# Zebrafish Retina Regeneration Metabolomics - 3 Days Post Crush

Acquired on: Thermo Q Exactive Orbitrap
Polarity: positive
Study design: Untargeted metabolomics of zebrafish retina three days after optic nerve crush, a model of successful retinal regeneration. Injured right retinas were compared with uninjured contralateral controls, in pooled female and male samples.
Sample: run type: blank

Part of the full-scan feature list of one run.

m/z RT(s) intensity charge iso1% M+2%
183.988 463 5.0e4 - - -
290.886 463 4.2e4 - - -
218.902 463 3.8e4 - - -
99.044 463 3.1e4 - - -
294.118 463 3.0e4 - - -
214.004 464 7.3e4 - - -
225.184 464 3.4e4 - - -
217.112 464 2.9e4 - - -
118.972 464 2.9e4 - - -
159.065 464 2.8e4 - - -
148.112 464 2.8e4 - - -
227.127 464 2.7e4 - - -
228.007 464 2.3e4 - - -
186.993 465 7.6e4 - - -
209.946 465 3.7e4 - - -
308.242 465 3.0e4 - - -
150.091 465 2.7e4 - - -
254.183 465 2.7e4 - - -
158.964 467 3.7e4 - - -
168.919 467 3.5e4 - - -
276.195 467 3.5e4 - - -
178.992 467 3.3e4 - - -
206.055 467 3.2e4 - - -
234.170 467 3.2e4 - - -
301.904 468 4.0e4 - - -
287.888 468 3.9e4 - - -
110.071 468 3.8e4 - - -
316.188 468 3.5e4 - - -
181.158 468 3.5e4 - - -
205.003 469 7.6e4 - - -
143.070 469 3.3e4 - - -
240.092 469 2.8e4 - - -
225.207 470 3.2e4 - - -
121.101 470 3.0e4 - - -
185.076 470 2.8e4 - - -
199.095 471 4.0e4 - - -
267.936 471 3.6e4 - - -
103.095 471 3.1e4 - - -
135.104 471 2.9e4 - - -
110.060 471 2.8e4 - - -
